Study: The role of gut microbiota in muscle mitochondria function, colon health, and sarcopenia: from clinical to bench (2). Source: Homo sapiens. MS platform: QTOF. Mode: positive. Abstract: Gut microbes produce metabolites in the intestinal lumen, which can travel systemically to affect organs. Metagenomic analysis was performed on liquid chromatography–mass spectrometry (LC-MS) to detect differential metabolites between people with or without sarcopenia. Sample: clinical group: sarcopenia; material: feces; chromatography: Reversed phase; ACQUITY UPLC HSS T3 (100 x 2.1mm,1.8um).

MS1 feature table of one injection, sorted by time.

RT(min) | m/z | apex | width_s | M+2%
1.66 | 128.951 | 4.6e2 | 31 | -
1.66 | 270.097 | 4.6e2 | 4 | -
1.66 | 459.146 | 3.9e2 | 5 | -
1.66 | 475.141 | 3.5e2 | 4 | -
1.66 | 191.022 | 3.1e2 | 8 | -
1.66 | 215.990 | 2.6e2 | 9 | -
1.67 | 175.028 | 7.6e2 | 65 | -
1.67 | 132.958 | 4.2e2 | 30 | -
1.67 | 111.984 | 4.0e2 | 60 | -
1.67 | 242.148 | 3.6e2 | 3 | -
1.67 | 70.958 | 8.2e2 | 69 | -
1.67 | 310.139 | 4.7e2 | 3 | -
1.67 | 485.219 | 3.3e2 | 16 | -
1.67 | 182.081 | 2.6e2 | 6 | -
1.68 | 171.966 | 7.2e2 | 54 | -
1.68 | 211.107 | 6.0e2 | 6 | -
1.68 | 246.144 | 5.4e2 | 13 | -
1.68 | 126.022 | 4.7e2 | 38 | -
1.68 | 397.244 | 4.5e2 | 2 | -
1.68 | 235.108 | 3.9e2 | 2 | -
1.68 | 115.952 | 3.5e2 | 24 | -
1.69 | 194.165 | 3.8e2 | 4 | -
1.69 | 130.050 | 2.9e2 | 3 | -
1.70 | 113.057 | 4.5e2 | 6 | -
1.70 | 137.061 | 3.5e2 | 5 | -
1.71 | 262.058 | 1.1e3 | 6 | -
1.71 | 469.179 | 6.4e2 | 6 | -
1.71 | 154.087 | 3.8e2 | 4 | -
1.71 | 164.080 | 3.1e2 | 4 | -
1.71 | 208.072 | 3.1e2 | 3 | -
1.72 | 114.067 | 1.2e3 | 5 | -
1.72 | 95.049 | 9.2e2 | 6 | -
1.72 | 231.170 | 4.7e2 | 7 | -
1.72 | 87.044 | 4.6e2 | 8 | -
1.72 | 190.144 | 3.4e2 | 4 | -
1.72 | 212.023 | 3.4e2 | 2 | -
1.72 | 245.982 | 1.4e3 | 4 | -
1.72 | 152.986 | 1.1e3 | 4 | -
1.72 | 303.038 | 4.9e2 | 2 | -
1.72 | 69.994 | 4.8e2 | 72 | -
1.72 | 231.018 | 4.5e2 | 2 | -
1.73 | 171.981 | 9.1e2 | 5 | -
1.73 | 127.039 | 5.0e2 | 7 | -
1.73 | 298.115 | 3.1e2 | 4 | -
1.74 | 473.105 | 9.4e2 | 3 | -
1.74 | 71.953 | 6.0e2 | 65 | -
1.74 | 143.118 | 5.2e2 | 6 | -
1.74 | 658.243 | 4.2e2 | 2 | -
1.74 | 196.108 | 3.6e2 | 2 | -
1.74 | 177.013 | 3.0e2 | 2 | -
1.74 | 104.993 | 2.7e2 | 7 | -
1.75 | 203.059 | 1.4e3 | 3 | -
1.75 | 219.133 | 1.1e3 | 5 | -
1.76 | 308.133 | 8.8e2 | 3 | -
1.76 | 83.050 | 7.9e2 | 5 | -
1.76 | 239.113 | 7.1e2 | 3 | -
1.76 | 222.086 | 6.2e2 | 13 | -
1.76 | 159.113 | 6.0e2 | 5 | -
1.76 | 170.002 | 5.8e2 | 2 | -
1.76 | 255.136 | 4.7e2 | 3 | -
1.76 | 128.046 | 4.5e2 | 3 | -
1.76 | 329.064 | 3.8e2 | 8 | -
1.76 | 319.165 | 3.7e2 | 6 | -
1.76 | 185.080 | 2.8e2 | 5 | -
1.76 | 356.145 | 2.8e2 | 3 | -
1.76 | 159.993 | 2.6e2 | 5 | -
1.77 | 299.110 | 9.5e2 | 3 | -
1.77 | 141.055 | 8.7e2 | 4 | -
1.77 | 296.113 | 6.1e2 | 4 | -
1.77 | 201.075 | 5.4e2 | 3 | -
1.77 | 607.305 | 4.8e2 | 2 | -
1.77 | 56.966 | 4.5e2 | 44 | -
1.77 | 197.081 | 4.3e2 | 4 | -
1.77 | 127.956 | 2.9e2 | 4 | -
1.77 | 250.094 | 1.1e3 | 4 | -
1.77 | 214.108 | 9.0e2 | 3 | -
1.77 | 209.128 | 8.6e2 | 4 | -
1.77 | 183.065 | 3.4e2 | 5 | -
1.77 | 329.206 | 3.4e2 | 3 | -
1.78 | 279.169 | 1.3e3 | 5 | -
1.79 | 195.146 | 1.2e3 | 4 | -
1.79 | 69.070 | 7.0e2 | 7 | -
1.80 | 88.076 | 7.0e2 | 5 | -
1.81 | 91.055 | 1.3e3 | 4 | -
1.81 | 252.109 | 8.6e2 | 4 | -
1.81 | 105.045 | 5.1e2 | 3 | -
1.81 | 210.050 | 3.6e2 | 3 | -
1.81 | 188.068 | 3.2e2 | 2 | -
1.81 | 295.128 | 2.9e2 | 5 | -
1.82 | 79.055 | 1.2e3 | 4 | -
1.82 | 204.033 | 9.8e2 | 3 | -
1.82 | 93.070 | 8.5e2 | 4 | -
1.82 | 241.070 | 6.3e2 | 7 | -
1.82 | 175.008 | 6.0e2 | 4 | -
1.82 | 339.039 | 6.0e2 | 3 | -
1.82 | 369.115 | 4.1e2 | 8 | -
1.82 | 280.026 | 3.5e2 | 3 | -
1.82 | 249.080 | 2.8e2 | 4 | -
1.82 | 260.160 | 1.4e3 | 6 | -
1.82 | 267.028 | 5.9e2 | 3 | -
1.82 | 268.128 | 3.8e2 | 4 | -
1.82 | 170.129 | 2.8e2 | 3 | -
1.83 | 284.196 | 5.1e2 | 8 | -
1.83 | 284.123 | 4.6e2 | 3 | -
1.83 | 390.653 | 3.9e2 | 3 | -
1.83 | 270.097 | 3.1e2 | 3 | -
1.84 | 389.202 | 4.8e2 | 3 | -
1.84 | 295.078 | 4.8e2 | 5 | -
1.84 | 357.115 | 4.7e2 | 8 | -
1.84 | 87.925 | 2.8e2 | 6 | -
1.85 | 282.119 | 7.6e2 | 3 | -
1.85 | 285.144 | 6.3e2 | 4 | -
1.85 | 218.056 | 6.1e2 | 5 | -
1.85 | 217.155 | 4.7e2 | 4 | -
1.85 | 313.175 | 4.5e2 | 4 | -
1.85 | 320.134 | 4.5e2 | 3 | -
1.85 | 153.979 | 4.3e2 | 38 | -
1.85 | 211.107 | 4.0e2 | 3 | -
1.85 | 354.162 | 2.5e2 | 3 | -
1.86 | 312.155 | 6.7e2 | 4 | -
1.86 | 188.128 | 6.6e2 | 4 | -
1.86 | 151.061 | 6.4e2 | 3 | -
1.86 | 325.089 | 5.8e2 | 3 | -
1.86 | 239.053 | 4.3e2 | 6 | -
1.86 | 227.100 | 3.6e2 | 5 | -
1.86 | 247.164 | 3.3e2 | 2 | -
1.86 | 372.166 | 3.2e2 | 4 | -
1.86 | 321.144 | 3.0e2 | 2 | -
1.86 | 223.059 | 2.8e2 | 3 | -
1.87 | 250.107 | 1.1e3 | 5 | -
1.87 | 127.050 | 1.0e3 | 3 | -
1.87 | 382.164 | 6.1e2 | 4 | -
1.87 | 110.035 | 4.8e2 | 3 | -
1.87 | 475.140 | 4.6e2 | 14 | -
1.87 | 185.103 | 4.2e2 | 2 | -
1.87 | 289.939 | 3.5e2 | 13 | -
1.87 | 390.185 | 3.2e2 | 2 | -
1.87 | 316.223 | 9.9e2 | 4 | -
1.87 | 444.186 | 6.9e2 | 4 | -
1.87 | 139.075 | 4.8e2 | 2 | -
1.87 | 115.951 | 3.3e2 | 12 | -
1.88 | 169.097 | 9.1e2 | 4 | -
1.88 | 403.100 | 6.5e2 | 7 | -
1.88 | 285.094 | 6.2e2 | 4 | -
1.88 | 287.110 | 6.1e2 | 4 | -
1.88 | 263.097 | 4.1e2 | 5 | -
1.88 | 401.084 | 4.0e2 | 4 | -
1.88 | 205.137 | 3.8e2 | 4 | -
1.88 | 143.118 | 3.7e2 | 5 | -
1.89 | 154.050 | 9.5e2 | 5 | -
1.89 | 403.119 | 3.7e2 | 7 | -
1.89 | 347.133 | 3.7e2 | 3 | -
1.90 | 231.084 | 1.2e3 | 4 | -
1.90 | 243.134 | 9.8e2 | 5 | -
1.90 | 261.144 | 9.7e2 | 4 | -
1.90 | 352.197 | 5.0e2 | 4 | -
1.90 | 226.107 | 2.9e2 | 3 | -
1.91 | 125.024 | 9.9e2 | 8 | -
1.91 | 371.191 | 7.7e2 | 4 | -
1.91 | 256.125 | 4.8e2 | 7 | -
1.91 | 231.169 | 4.5e2 | 2 | -
1.91 | 559.255 | 3.6e2 | 8 | -
1.91 | 225.121 | 3.5e2 | 5 | -
1.91 | 265.118 | 3.4e2 | 3 | -
1.91 | 299.196 | 3.4e2 | 3 | -
1.91 | 253.117 | 3.3e2 | 5 | -
1.92 | 456.186 | 8.0e2 | 3 | -
1.92 | 212.080 | 7.2e2 | 3 | -
1.92 | 310.139 | 4.7e2 | 3 | -
1.92 | 158.937 | 4.6e2 | 42 | -
1.92 | 200.092 | 4.5e2 | 4 | -
1.92 | 240.132 | 3.6e2 | 3 | -
1.92 | 360.212 | 2.6e2 | 2 | -
1.92 | 266.149 | 8.8e2 | 3 | -
1.92 | 258.217 | 7.6e2 | 4 | -
1.92 | 327.047 | 3.9e2 | 2 | -
1.92 | 373.208 | 3.6e2 | 2 | -
1.92 | 445.131 | 2.9e2 | 3 | -
1.92 | 367.100 | 2.9e2 | 12 | -
1.92 | 242.149 | 2.9e2 | 3 | -
1.93 | 245.104 | 7.2e2 | 5 | -
1.93 | 229.154 | 5.0e2 | 7 | -
1.93 | 266.110 | 4.5e2 | 8 | -
1.93 | 249.126 | 4.1e2 | 5 | -
1.93 | 170.056 | 4.1e2 | 2 | -
1.94 | 279.135 | 6.8e2 | 11 | -
1.94 | 290.171 | 4.9e2 | 3 | -
1.94 | 308.171 | 4.5e2 | 4 | -
1.94 | 136.924 | 3.8e2 | 15 | -
1.94 | 347.160 | 3.4e2 | 4 | -
1.94 | 157.049 | 3.0e2 | 2 | -
1.95 | 261.097 | 6.3e2 | 5 | -
1.95 | 200.035 | 5.6e2 | 4 | -
1.95 | 237.124 | 5.5e2 | 11 | -
1.95 | 274.093 | 4.4e2 | 4 | -
1.95 | 284.123 | 4.2e2 | 3 | -
1.95 | 238.118 | 3.7e2 | 4 | -
1.95 | 373.080 | 3.4e2 | 4 | -
1.95 | 227.138 | 2.9e2 | 2 | -
1.96 | 180.102 | 1.1e3 | 3 | -
